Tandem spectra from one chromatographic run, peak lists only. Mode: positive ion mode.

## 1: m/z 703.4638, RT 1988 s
m/z	intensidad %
701.5627	100
700.5269	71
503.2783	37
284.2059	31
262.1805	30
560.4172	30
321.2688	29
598.4504	26
505.3096	25
292.7254	24
175.0921	24
309.1692	24
504.3222	23
299.7326	23

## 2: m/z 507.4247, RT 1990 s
m/z	intensidad %
505.4322	100
283.1722	53
444.3624	36
283.2832	34
371.0635	34
463.4134	30
403.3144	29
285.1123	28
314.3068	28
295.2894	27
297.2955	26
464.4143	26
325.1567	25
491.3523	25

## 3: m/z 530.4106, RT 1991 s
m/z	intensidad %
530.4150	100
528.4388	23
318.2121	11
493.3471	8
333.2230	8
527.4426	7
433.1475	6
447.1146	6
464.0312	6
335.2287	6
304.1526	5
123.1462	5
329.3413	5
331.6535	5

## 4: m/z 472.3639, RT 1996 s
m/z	intensidad %
313.2387	100
125.0893	49
295.2211	32
143.1066	30
277.2425	24
98.1073	21
89.0527	20
305.2190	20
91.0488	19
107.0844	19
315.1786	18
329.2034	18
454.3114	17
330.1484	17

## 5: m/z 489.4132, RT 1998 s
m/z	intensidad %
309.2668	100
388.2556	100
487.3762	93
268.1339	90
487.5180	86
294.2463	81
291.2726	79
362.2219	67
334.2244	64
473.3690	64
360.3358	60
459.3576	57
277.2750	55
303.1727	55

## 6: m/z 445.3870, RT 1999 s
m/z	intensidad %
429.3588	100
443.3555	93
361.2771	49
425.4609	47
269.1896	43
353.2522	36
388.3378	35
397.1413	34
407.3023	34
362.3083	32
400.1788	31
363.1403	30
428.3699	28
411.3223	23

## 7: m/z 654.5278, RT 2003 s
m/z	intensidad %
311.2951	100
312.3011	24
637.4873	17
638.4941	9
652.5734	4
651.5544	4
283.2447	3

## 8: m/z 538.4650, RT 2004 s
m/z	intensidad %
536.5941	100
329.3077	95
521.4418	71
330.3093	54
536.4357	40
271.2508	39
522.4104	34
117.0593	24
130.1680	22
535.0911	21
387.3508	20
299.2809	20
326.2161	19
327.1743	19

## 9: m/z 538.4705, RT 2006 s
m/z	intensidad %
329.3013	100
536.6024	65
330.3075	49
521.4310	33
271.2550	18
387.3444	15
285.2880	14
345.2946	14
316.3576	12
281.2816	11
536.3547	11
270.2596	11
327.2736	11
95.0878	10

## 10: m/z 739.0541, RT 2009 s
m/z	intensidad %
737.5472	100
349.2510	94
465.3406	81
279.7144	76
328.7481	61
407.3041	53
505.3855	53
339.7246	51
117.0865	46
299.7420	45
736.7779	45
262.1848	44
115.0769	43
605.4367	43

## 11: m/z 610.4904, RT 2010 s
m/z	intensidad %
311.2935	100
312.2951	33
593.4823	12
594.4753	8
608.5967	5
309.2727	5
109.0901	4
313.3054	4

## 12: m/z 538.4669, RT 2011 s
m/z	intensidad %
329.3046	100
536.6076	54
330.3114	32
271.2567	29
521.4161	29
387.3430	28
327.2001	23
272.2649	18
388.3538	11
97.1110	10
524.4702	10
522.4648	9
286.2875	9
348.3263	8

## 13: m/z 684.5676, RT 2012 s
m/z	intensidad %
301.2715	100
319.2887	37
359.3183	29
667.5200	29
302.2690	24
417.3489	22
360.3185	20
682.6394	18
299.2957	18
665.5191	17
435.3439	16
619.4117	15
429.0594	15
668.5510	13

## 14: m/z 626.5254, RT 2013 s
m/z	intensidad %
299.2939	100
343.3169	61
609.4781	30
403.3563	24
371.2329	23
610.4839	23
415.2455	21
387.3633	17
336.2406	17
611.4554	16
291.1484	16
389.3306	16
624.4829	16
344.3312	15

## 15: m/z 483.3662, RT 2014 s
m/z	intensidad %
481.3525	100
283.1705	8
480.5182	4
481.0558	3
315.2733	3

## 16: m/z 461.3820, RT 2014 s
m/z	intensidad %
461.3881	100
311.2938	86
459.3664	41
310.1842	34
120.0808	33
440.1558	32
445.3828	30
267.2050	26
287.2014	26
294.1286	25
364.2769	25
378.3095	23
371.2621	22
427.3657	20

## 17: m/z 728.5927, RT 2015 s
m/z	intensidad %
728.5856	100
711.5714	17
726.5634	15
345.2976	14
287.2050	13
315.2836	13
285.2692	12
421.3463	8
461.3780	7
329.2960	7
712.5489	7
519.4108	6
373.3247	6
547.9033	6

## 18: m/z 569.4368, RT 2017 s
m/z	intensidad %
371.2408	100
311.2959	95
312.2957	64
567.4883	51
553.4186	49
327.1964	38
554.4431	29
284.2751	25
522.3822	25
99.0784	21
330.1792	21
398.3928	21
437.2334	21
149.0322	20

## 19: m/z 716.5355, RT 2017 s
m/z	intensidad %
714.5566	100
117.0940	95
349.2765	75
540.3767	73
369.7722	59
271.2253	52
299.1038	51
403.3094	51
621.5040	47
306.2412	45
369.3599	45
523.4012	45
590.4222	45
504.3502	43

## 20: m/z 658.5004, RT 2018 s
m/z	intensidad %
459.2925	100
312.2954	40
101.0583	38
273.1607	38
292.7090	37
361.2168	35
284.2113	33
309.1847	33
656.5663	30
472.3188	27
641.4565	25
639.4872	24
349.2372	24
415.2280	22

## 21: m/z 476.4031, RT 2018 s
m/z	intensidad %
311.2858	100
476.4002	39
312.2910	23
474.3775	14
460.3915	13
132.0412	7
107.0843	7
461.3335	7
125.0852	7
308.3709	6
285.2753	6
276.1835	6
456.2346	6
291.2410	5

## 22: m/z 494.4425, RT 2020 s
m/z	intensidad %
343.3221	100
285.2793	67
283.1744	65
492.4360	46
460.3307	40
477.4026	39
286.2872	35
345.3174	34
492.2890	27
378.3579	25
295.0604	24
322.1867	24
281.0927	23
283.3269	23

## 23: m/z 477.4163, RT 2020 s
m/z	intensidad %
311.2935	100
475.4003	96
105.0737	62
312.2971	59
373.2966	55
182.1437	48
336.1765	41
305.1270	40
400.3370	40
433.3636	40
406.3455	38
448.3315	37
448.2206	36
306.2293	34

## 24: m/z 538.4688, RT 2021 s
m/z	intensidad %
329.3050	100
521.4373	55
299.2987	43
536.6093	41
387.3494	24
285.2893	24
330.3073	14
388.3531	13
522.4208	12
300.2989	12
343.3297	11
117.0958	11
536.4518	11
535.5034	9

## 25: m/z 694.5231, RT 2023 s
m/z	intensidad %
692.5271	100
311.2935	98
309.2667	85
292.2054	63
409.8684	55
283.2531	52
694.5285	51
158.1359	31
229.2248	30
98.0658	30
294.2198	29
503.2929	29
366.2840	28
283.1629	27

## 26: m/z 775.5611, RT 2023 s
m/z	intensidad %
323.2066	100
283.2691	85
270.6980	81
266.1904	79
284.7155	79
341.3368	78
322.2539	76
677.4847	68
687.5960	61
632.3881	60
653.3632	60
297.7473	57
314.7495	57
300.2189	56

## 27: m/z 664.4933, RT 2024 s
m/z	intensidad %
662.4973	100
283.2611	99
311.2868	96
407.2984	96
661.4683	95
283.1395	78
465.3417	77
371.2242	74
464.3702	73
132.0397	68
614.4316	64
295.1769	60
389.2803	60
349.2575	59

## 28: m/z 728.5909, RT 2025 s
m/z	intensidad %
728.5845	100
479.3856	15
711.5767	13
341.3214	10
712.5839	8
519.4158	8
283.1727	8
287.2682	7
325.2953	5
329.3069	5
285.2824	5
483.3365	5
480.3954	5
374.3309	4

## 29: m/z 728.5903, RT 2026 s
m/z	intensidad %
728.5823	100
285.2692	20
726.5656	20
711.5615	16
479.3956	11
373.3365	10
287.2436	10
329.3003	10
325.2972	8
283.2936	7
341.3710	7
286.2761	7
712.5853	6
279.2090	6

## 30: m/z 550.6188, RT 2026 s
m/z	intensidad %
298.3448	100
299.3471	25
296.3235	9
300.3475	5

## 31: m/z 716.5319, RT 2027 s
m/z	intensidad %
291.2231	100
465.3420	78
714.5452	59
407.2903	53
320.2586	46
349.2695	40
545.3555	36
411.4113	32
427.3409	32
271.2824	28
341.3499	28
309.2630	26
411.2924	25
117.0950	25

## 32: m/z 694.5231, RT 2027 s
m/z	intensidad %
309.2698	100
291.2201	93
311.2831	51
407.3115	50
349.2655	45
523.3865	41
692.5676	37
310.2583	36
465.3202	36
312.3180	29
366.2867	28
599.4739	27
487.3090	26
442.2870	26

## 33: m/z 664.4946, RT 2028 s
m/z	intensidad %
607.4017	100
551.3196	83
297.2674	65
447.3253	62
662.6272	53
291.2177	41
661.4492	38
439.1937	33
505.3361	33
609.3900	33
283.2643	31
327.0917	29
601.4505	29
328.2054	29

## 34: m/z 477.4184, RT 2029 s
m/z	intensidad %
475.4083	100
255.2192	94
342.3225	85
307.2205	74
418.2929	74
285.2836	66
283.2538	60
299.2547	57
406.3432	54
448.1802	52
435.3948	49
351.3007	48
281.1052	46
284.2881	46

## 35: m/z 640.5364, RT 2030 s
m/z	intensidad %
623.5081	100
315.2954	80
638.5233	60
373.3271	44
624.5630	40
316.3059	30
374.3550	30
309.2068	27
351.2507	26
300.1591	25
471.3582	23
489.4048	22
325.3168	22
433.3627	22

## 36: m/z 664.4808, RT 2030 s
m/z	intensidad %
383.1447	100
607.3893	89
283.2664	80
551.3356	55
495.2773	52
439.1967	51
608.3889	51
327.0827	44
297.2594	41
312.2904	36
311.2901	36
440.1991	36
331.2233	33
552.3216	30

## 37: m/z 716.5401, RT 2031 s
m/z	intensidad %
117.0897	100
407.2865	83
465.3428	83
349.2686	71
291.2183	65
447.2762	62
341.3177	60
504.3033	54
549.3522	53
309.2562	52
502.9175	50
353.2390	46
432.2722	44
503.3405	44

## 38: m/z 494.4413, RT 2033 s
m/z	intensidad %
343.3179	100
285.2770	91
299.2909	35
350.1609	29
492.4557	28
286.2842	23
304.3026	20
283.2546	20
479.4115	19
360.3009	19
103.0646	17
367.2430	17
296.2159	16
365.3330	16

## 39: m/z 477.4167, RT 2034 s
m/z	intensidad %
283.2588	100
133.0811	23
277.1675	23
475.5552	22
412.3074	21
462.4969	17
419.3505	17
440.2538	16
387.2671	16
460.4196	15
271.2445	14
285.2725	14
432.3655	14
316.2525	13

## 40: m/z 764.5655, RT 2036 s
m/z	intensidad %
102.1250	100
101.0650	26
370.3750	4
311.2782	3
291.2048	3
109.0989	3
500.4748	3
103.1254	3
283.2693	3

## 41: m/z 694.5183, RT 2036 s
m/z	intensidad %
291.2147	100
407.3039	83
311.2881	66
349.2586	59
465.3319	44
331.2209	36
292.2139	30
523.3947	30
350.2628	26
424.3245	26
271.2151	25
347.2224	25
115.0780	24
656.4971	23

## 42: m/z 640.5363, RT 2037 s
m/z	intensidad %
315.2941	100
640.5344	72
623.5162	63
285.2724	50
316.2836	47
624.4984	35
373.3351	29
291.2118	20
449.3459	17
302.2465	14
357.0812	12
279.3094	11
333.3242	11
97.0882	11

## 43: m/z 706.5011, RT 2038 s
m/z	intensidad %
663.4526	100
664.4533	47
439.2034	38
495.2699	38
383.1367	18
607.3904	16
665.4616	11
440.2060	10
496.2777	9
327.0781	8
663.6898	5
384.1469	4
706.5010	4
608.3961	4

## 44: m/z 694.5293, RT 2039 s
m/z	intensidad %
117.0928	100
407.3018	95
291.2160	71
349.2673	66
465.3443	50
311.3007	36
425.3022	32
614.4465	30
389.2318	29
309.2334	28
408.3005	27
523.3505	26
366.2491	23
598.4568	23

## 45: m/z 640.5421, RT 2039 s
m/z	intensidad %
315.2895	100
640.5346	80
285.2753	48
623.5213	42
431.3824	26
316.2848	24
373.3309	23
391.3372	16
624.5056	15
329.3177	13
377.3271	12
631.6793	12
333.2766	11
340.3351	11

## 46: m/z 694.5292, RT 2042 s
m/z	intensidad %
291.2231	100
407.3097	95
349.2533	88
117.0824	58
465.3242	49
679.4799	48
371.2336	44
692.4677	41
331.2166	39
262.1991	38
310.2548	33
357.7784	33
523.4029	33
291.7236	30

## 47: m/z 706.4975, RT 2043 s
m/z	intensidad %
663.4539	100
439.2015	55
495.2657	48
664.4523	42
383.1399	33
607.3892	20
440.2084	19
327.0720	9
496.2602	8
665.4582	8
551.3277	7
384.1352	7
608.3811	4
552.3277	4

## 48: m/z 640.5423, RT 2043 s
m/z	intensidad %
315.2831	100
640.5419	99
285.2701	79
623.5099	44
373.3305	36
624.5185	29
316.2942	27
431.3668	26
638.5307	19
131.0994	16
334.2959	14
286.2870	13
317.2971	12
284.2596	12

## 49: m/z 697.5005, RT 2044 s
m/z	intensidad %
349.2631	100
291.2057	92
309.2567	86
407.3109	75
311.2945	64
310.2722	56
408.3246	56
371.2169	53
273.1761	52
389.2520	37
545.3547	37
666.4491	37
331.2078	35
350.2240	34

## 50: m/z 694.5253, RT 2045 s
m/z	intensidad %
349.2497	100
291.2137	61
407.3093	60
309.2701	36
540.4056	25
408.2840	23
692.4828	22
465.4312	20
466.3496	18
523.4036	17
308.2444	15
367.2814	15
302.6806	14
467.3497	14

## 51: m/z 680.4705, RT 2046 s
m/z	intensidad %
663.4487	100
439.1977	64
383.1397	48
664.4584	42
495.2648	34
327.0748	22
607.3860	21
440.2079	17
496.2673	15
384.1460	12
608.3927	10
665.4585	9
551.3215	5
328.0829	4

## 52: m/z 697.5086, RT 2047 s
m/z	intensidad %
407.2937	100
273.1692	99
291.2167	87
117.0876	71
679.4500	48
524.3837	39
466.3268	36
603.3821	36
349.2565	35
523.3768	35
683.4823	33
505.3635	31
312.3145	30
311.2997	29

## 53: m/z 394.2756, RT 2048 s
m/z	intensidad %
394.2733	100
126.0327	27
99.0180	12
269.1709	7
375.2822	6
178.9623	5
350.3643	5
128.0302	5
100.0258	4
97.9948	4
392.3346	4
140.0643	4
182.0457	3
119.1575	3

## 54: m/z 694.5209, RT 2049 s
m/z	intensidad %
407.3021	100
349.2567	87
291.2185	67
465.3392	38
117.0870	32
425.3219	25
599.4317	22
663.4506	20
674.5134	19
367.2570	17
581.4357	16
309.2263	16
447.2929	16
506.3495	16

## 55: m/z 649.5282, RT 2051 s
m/z	intensidad %
646.5038	100
309.2674	47
634.5024	36
311.1709	35
307.2424	34
327.1967	34
353.2969	33
647.5504	33
398.2382	32
516.8038	31
615.3975	28
274.1937	28
413.3764	25
647.7250	22

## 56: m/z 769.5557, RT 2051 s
m/z	intensidad %
357.2677	100
341.3387	89
767.5350	75
564.8552	73
299.2954	72
353.2290	71
102.1199	69
309.2027	61
339.7410	61
353.9041	58
514.8171	56
535.4836	55
283.1750	54
317.1509	54

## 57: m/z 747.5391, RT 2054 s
m/z	intensidad %
341.3441	100
377.1888	63
435.4460	60
292.2268	59
745.5077	56
397.2259	53
292.7195	47
119.0809	46
287.1650	45
303.6901	45
547.3411	44
502.3298	40
274.1583	39
306.7241	39

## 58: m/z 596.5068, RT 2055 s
m/z	intensidad %
299.2863	100
596.5151	83
330.2964	80
329.3064	62
580.5182	52
594.5444	51
141.1574	37
339.3372	34
303.1734	29
117.0677	28
291.2308	28
425.3913	28
310.3322	27
494.3988	26

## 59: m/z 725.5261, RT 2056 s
m/z	intensidad %
685.4402	100
686.4380	41
299.2898	25
386.3716	23
383.1292	21
318.3121	20
343.3194	20
439.2128	16
722.5156	16
283.2689	15
711.5570	15
309.2076	14
295.6931	14
310.2163	13

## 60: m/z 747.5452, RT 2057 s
m/z	intensidad %
747.5540	100
397.2586	82
745.5408	80
341.3407	69
333.7890	58
385.3814	55
89.0504	53
297.2906	45
727.5508	45
292.3514	44
729.5299	44
653.9365	42
133.0855	39
353.2212	38

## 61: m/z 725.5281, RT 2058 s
m/z	intensidad %
685.4313	100
341.3340	73
686.4261	58
608.3751	53
385.3882	38
386.3786	38
299.3104	37
415.2624	32
607.3575	31
722.4648	30
342.3302	30
309.1713	28
723.5706	27
664.4774	27

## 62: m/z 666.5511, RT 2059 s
m/z	intensidad %
145.1253	100
289.2342	73
649.5302	67
297.2850	60
664.4711	58
663.4523	57
439.1982	42
607.4073	42
327.0640	38
281.2507	34
551.3358	32
383.1285	30
311.2782	28
312.3032	25

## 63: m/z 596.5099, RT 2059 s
m/z	intensidad %
329.3002	100
580.4819	60
330.2962	34
579.4859	34
387.3556	31
594.5789	29
92.0502	28
285.2784	24
331.2548	20
497.2049	18
311.2820	15
310.2971	15
375.2999	14
271.3057	14

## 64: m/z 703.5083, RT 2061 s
m/z	intensidad %
663.4498	100
439.2182	77
341.3375	64
495.2470	51
701.4249	45
685.5100	35
607.3884	27
327.1977	27
459.3246	24
623.4698	24
276.1515	23
405.7319	21
441.2650	21
314.2550	21

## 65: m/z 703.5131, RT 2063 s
m/z	intensidad %
341.3446	100
703.5109	80
663.4500	48
309.1768	39
385.3668	38
353.2163	29
535.4532	26
295.6909	25
297.3094	24
317.7065	23
495.2886	22
355.8025	21
439.1979	21
685.5242	21

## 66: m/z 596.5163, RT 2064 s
m/z	intensidad %
329.3024	100
579.4940	44
387.3337	27
445.3735	18
285.2716	16
271.2728	14
594.5909	11
594.4911	10
99.0709	10
330.3210	10
580.4521	10
117.0865	9
143.1396	9
273.2545	9

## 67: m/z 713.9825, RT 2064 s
m/z	intensidad %
298.2752	100
297.2794	73
711.6211	56
306.1497	47
317.2043	41
371.2272	32
706.4695	30
309.2114	29
573.4136	28
579.4955	28
503.2916	28
349.2644	23
477.3369	22
577.3536	22

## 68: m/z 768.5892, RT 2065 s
m/z	intensidad %
768.5838	100
766.5574	4
354.2301	3
445.3510	3
541.3839	3
389.2781	3
95.0520	3
102.1208	2
274.1910	2
540.4120	2
705.4974	2
712.8256	2
349.2510	2
745.5021	2

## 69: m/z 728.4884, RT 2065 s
m/z	intensidad %
726.5789	100
341.3428	56
618.3734	51
342.3215	49
385.3621	46
686.4755	42
282.2853	41
284.2087	41
394.7823	36
283.1778	36
291.1930	36
317.2843	36
309.6729	34
277.7238	32

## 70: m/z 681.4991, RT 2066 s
m/z	intensidad %
663.4471	100
341.3350	63
383.1338	54
385.3630	50
667.5288	36
299.2936	34
309.1804	30
495.2638	28
440.1918	28
491.4202	27
493.4079	27
297.3043	23
358.2767	20
551.3016	20

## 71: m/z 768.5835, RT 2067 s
m/z	intensidad %
768.5877	100
334.2803	5
299.7161	5
332.2394	5
369.3745	4
458.4330	3
292.2091	3
431.2681	3
102.1246	3
365.3530	3
465.3392	3
588.8385	3
407.2951	3
577.4805	3

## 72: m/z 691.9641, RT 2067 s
m/z	intensidad %
689.5041	100
291.2206	93
349.2588	93
407.3022	69
465.3421	58
341.3395	56
483.3459	56
117.0868	53
97.0586	48
541.4028	42
408.3030	40
262.1989	35
425.3271	35
426.3183	35

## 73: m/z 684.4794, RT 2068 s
m/z	intensidad %
385.3637	100
667.5522	91
300.2884	80
299.2946	79
503.3148	67
353.2108	60
309.1969	58
397.2289	55
441.2928	54
421.2503	54
673.4822	52
377.2181	49
341.3347	48
415.2672	47

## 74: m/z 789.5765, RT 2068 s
m/z	intensidad %
789.5800	100
369.3622	82
483.3379	82
407.2965	74
328.7547	67
270.7142	54
425.3120	52
349.2665	49
511.2152	48
596.4814	46
289.1639	43
516.4240	43
367.3019	41
416.2732	40

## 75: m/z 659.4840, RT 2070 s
m/z	intensidad %
385.3611	100
459.2810	84
341.3458	74
283.2623	47
353.2129	45
639.5980	42
641.4959	40
342.3362	40
386.3533	37
117.0786	37
656.6223	36
309.1703	33
460.2672	32
388.2419	32

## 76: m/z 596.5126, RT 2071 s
m/z	intensidad %
329.3061	100
579.4769	37
330.3026	32
299.2853	27
285.2792	15
347.3122	14
445.3712	14
343.3177	10
580.4821	10
300.2983	9
271.2594	9
388.3510	8
405.3284	7
594.4955	7

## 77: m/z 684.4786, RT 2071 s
m/z	intensidad %
682.5371	100
385.3603	77
299.2987	60
342.3437	60
473.2907	54
309.1754	51
133.0847	49
341.3366	47
266.1649	45
421.2370	45
301.2635	44
265.1618	36
296.2103	35
667.5548	35

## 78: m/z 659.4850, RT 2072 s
m/z	intensidad %
341.3377	100
385.3548	76
659.4800	71
353.2101	71
355.2307	41
641.5010	40
657.4760	33
254.1352	30
282.2789	29
284.1984	29
386.3648	29
297.3256	28
639.6011	28
133.0959	26

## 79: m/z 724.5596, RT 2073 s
m/z	intensidad %
724.5564	100
227.2002	3
722.5369	3
331.2567	3
95.0786	3
721.5034	2
326.1957	2
707.5035	2
314.3533	2
353.2057	2
376.2800	2
720.6600	2
369.3819	2
388.2060	1

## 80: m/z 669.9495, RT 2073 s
m/z	intensidad %
325.3057	100
341.3322	59
284.1404	34
459.2652	29
326.3188	26
653.4969	26
667.6268	25
652.4651	23
283.2560	21
397.2293	20
629.3376	20
655.5177	19
651.4649	17
432.2732	16

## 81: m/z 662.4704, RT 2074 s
m/z	intensidad %
385.3582	100
341.3503	73
265.1811	64
309.1995	63
133.0806	60
333.2029	55
327.1913	47
297.3026	46
493.8557	46
398.2371	45
386.3940	42
657.3728	41
397.2396	39
311.1872	37

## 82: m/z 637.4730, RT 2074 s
m/z	intensidad %
623.5035	100
343.3230	90
635.6260	79
355.2626	78
299.2930	71
341.3484	70
635.4340	58
117.0813	56
297.3238	54
353.2118	54
634.4479	53
265.1643	51
283.1966	42
300.2456	40

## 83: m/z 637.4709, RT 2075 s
m/z	intensidad %
309.1839	100
623.5131	92
343.3123	87
397.2430	87
341.3439	86
356.2704	70
133.0874	67
635.4531	65
385.3647	56
265.1656	51
622.6151	50
283.1647	50
355.2719	50
342.3504	41

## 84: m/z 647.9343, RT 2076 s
m/z	intensidad %
645.4939	100
305.2392	21
284.1411	15
395.3697	15
385.2240	13
631.4512	13
262.1174	12
413.3744	12
344.2434	12
630.4684	11
317.1835	11
508.9716	10
538.2910	10
417.3193	10

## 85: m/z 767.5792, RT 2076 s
m/z	intensidad %
255.2364	100
117.0850	68
349.2683	61
505.3801	36
429.2649	35
407.2980	34
518.0639	34
561.1312	28
279.2147	26
706.1873	26
319.1949	25
357.1960	24
398.2956	24
291.2260	23

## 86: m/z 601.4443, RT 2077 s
m/z	intensidad %
599.4598	100
313.2432	94
568.5112	73
427.3114	64
105.0602	47
331.2414	45
567.4260	41
307.2422	38
439.3644	38
493.9316	36
479.5244	35
516.9771	33
537.4833	33
369.1707	32

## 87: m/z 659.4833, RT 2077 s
m/z	intensidad %
385.3588	100
341.3375	52
459.2803	37
650.9943	33
429.4019	32
342.3477	31
386.3751	31
641.4828	30
441.2715	28
657.5339	27
472.3121	26
353.2303	25
656.5887	22
657.3834	22

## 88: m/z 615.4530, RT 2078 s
m/z	intensidad %
415.2464	100
613.4841	55
341.3415	50
416.2563	47
133.0798	47
397.2470	46
598.4691	43
327.2009	41
597.4354	38
353.2174	37
595.4524	37
447.3850	31
385.3864	29
386.3477	27

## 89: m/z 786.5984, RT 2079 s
m/z	intensidad %
285.2751	100
769.6049	77
291.2293	52
347.2698	52
480.3991	51
349.2576	45
458.3329	45
311.1135	42
441.4367	42
770.6082	40
293.2123	39
599.4497	37
495.2717	36
284.2878	35

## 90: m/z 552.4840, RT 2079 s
m/z	intensidad %
550.6263	100
298.3500	11
343.3122	3

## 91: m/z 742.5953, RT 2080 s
m/z	intensidad %
740.5820	100
725.5422	78
283.2581	73
103.0307	63
284.2565	59
726.5641	49
727.5441	47
341.3473	40
359.3116	29
300.2226	28
407.3132	28
302.2690	27
370.3661	25
111.1155	25

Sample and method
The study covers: Salinispora, Pseudomonas stutzeri, Pseudomonas plecoglossicida, Bacillus velezensis
Instrument: micrOTOF-Q II
Preparation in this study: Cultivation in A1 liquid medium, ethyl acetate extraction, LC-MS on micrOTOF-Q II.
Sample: extract: ethyl acetate; material: culture extract; medium: A1 liquid medium
Title: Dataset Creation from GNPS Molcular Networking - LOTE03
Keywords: Marine, Bacteria
